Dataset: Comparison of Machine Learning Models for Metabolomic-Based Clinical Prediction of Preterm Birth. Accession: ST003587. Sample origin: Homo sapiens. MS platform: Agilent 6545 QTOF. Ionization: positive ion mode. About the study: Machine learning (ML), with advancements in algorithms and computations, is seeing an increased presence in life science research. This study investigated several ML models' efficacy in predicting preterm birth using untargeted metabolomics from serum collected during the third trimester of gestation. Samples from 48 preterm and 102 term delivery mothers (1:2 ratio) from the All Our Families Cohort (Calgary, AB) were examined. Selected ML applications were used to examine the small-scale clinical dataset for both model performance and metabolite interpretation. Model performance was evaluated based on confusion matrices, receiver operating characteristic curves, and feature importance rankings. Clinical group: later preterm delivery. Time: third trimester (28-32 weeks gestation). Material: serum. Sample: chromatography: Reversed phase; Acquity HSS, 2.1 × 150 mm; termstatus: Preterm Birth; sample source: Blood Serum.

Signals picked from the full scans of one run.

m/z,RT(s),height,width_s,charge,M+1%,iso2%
176.128,57,7.7e2,8,-,-,-
162.050,57,4.8e2,3,-,-,-
208.155,57,1.3e3,5,-,-,-
302.124,57,1.2e3,6,-,-,-
215.175,57,8.8e2,5,-,-,-
271.214,57,6.8e2,2,-,-,-
172.133,57,6.4e2,5,-,-,-
270.957,57,5.9e2,3,-,-,-
155.118,57,5.5e2,4,-,-,-
99.092,57,5.2e2,5,-,-,-
132.053,57,5.0e2,5,-,-,-
158.154,58,3.1e3,6,-,-,-
158.118,58,2.0e3,6,-,-,-
180.101,58,1.6e3,5,-,-,-
291.068,58,1.5e3,8,-,-,-
215.140,58,1.0e3,6,-,-,-
156.139,58,1.0e3,5,-,-,-
230.063,58,1.0e3,9,-,-,-
365.300,58,9.9e2,4,-,-,-
251.196,58,6.3e2,3,-,-,-
195.074,58,4.7e2,6,-,-,-
98.097,58,4.6e2,8,-,-,-
262.066,58,4.4e2,5,-,-,-
169.058,58,1.5e3,9,-,-,-
102.128,58,1.0e3,3,-,-,-
156.101,58,6.6e2,6,-,-,-
282.119,58,5.0e2,8,-,-,-
278.159,58,4.8e2,8,-,-,-
186.149,58,4.6e2,8,-,-,-
328.222,58,4.5e2,5,-,-,-
194.117,58,4.5e2,4,-,-,-
291.104,58,3.2e3,8,-,-,-
213.123,58,2.9e3,7,-,-,-
182.080,58,2.7e3,8,1,11,-
154.085,58,2.2e3,7,-,-,-
241.154,58,1.5e3,5,-,-,-
110.071,58,1.1e3,8,-,-,-
215.016,58,1.0e3,5,-,-,-
186.113,58,9.5e2,8,-,-,-
311.195,58,6.2e2,7,-,-,-
184.108,58,6.0e2,4,-,-,-
231.144,58,5.9e2,6,-,-,-
346.121,58,5.8e2,8,-,-,-
236.998,58,4.7e2,4,-,-,-
320.157,59,1.4e3,7,1,22,-
172.041,59,8.3e2,6,-,-,-
242.100,59,6.1e2,4,-,-,-
115.069,59,2.2e3,7,-,-,-
120.066,59,9.6e2,8,-,-,-
228.125,59,5.3e2,8,-,-,-
147.077,59,2.6e3,10,-,-,-
178.107,59,2.6e3,11,-,-,-
133.080,59,7.0e2,9,-,-,-
211.069,59,4.4e2,6,-,-,-
261.094,60,8.4e2,8,-,-,-
204.124,60,7.0e2,9,-,-,-
209.090,60,6.8e2,8,-,-,-
178.122,60,6.6e2,5,-,-,-
231.045,60,5.7e2,10,-,-,-
170.079,60,1.5e3,10,-,-,-
188.128,60,1.1e3,8,-,-,-
245.099,60,6.8e2,10,-,-,-
164.092,60,6.2e2,7,-,-,-
245.073,60,5.4e2,12,-,-,-
133.032,60,5.2e2,7,-,-,-
136.076,60,6.4e2,7,-,-,-
275.110,60,4.9e2,8,-,-,-
198.112,60,4.7e2,6,-,-,-
165.058,60,4.6e2,3,-,-,-
198.074,61,2.1e3,8,-,-,-
228.084,61,1.6e3,9,-,-,-
208.070,61,1.1e3,8,-,-,-
212.090,61,7.0e2,9,-,-,-
146.081,61,6.2e2,9,-,-,-
142.048,61,5.8e2,9,-,-,-
210.074,61,5.7e2,9,-,-,-
200.052,61,4.8e2,8,-,-,-
169.035,61,2.9e3,8,1,15,-
127.048,61,1.9e3,9,-,-,-
150.058,61,1.7e3,8,-,-,-
190.107,61,1.2e3,9,-,-,-
186.074,61,1.1e3,8,-,-,-
70.065,61,1.1e3,10,-,-,-
174.113,61,6.9e2,4,-,-,-
158.043,61,6.8e2,9,-,-,-
244.080,61,6.0e2,9,-,-,-
305.120,61,5.9e2,8,-,-,-
219.047,61,5.5e2,17,-,-,-
159.028,61,5.5e2,9,-,-,-
201.074,61,5.4e2,11,-,-,-
144.077,61,4.4e2,10,-,-,-
231.084,61,2.7e3,9,1,15,-
119.090,61,2.6e3,10,-,-,-
260.113,61,1.9e3,10,-,-,-
140.032,61,8.4e2,8,-,-,-
128.071,61,7.6e2,9,-,-,-
102.092,61,6.4e2,11,-,-,-
184.058,61,6.2e2,12,-,-,-
202.082,61,4.9e2,9,-,-,-
165.061,61,4.6e2,5,-,-,-
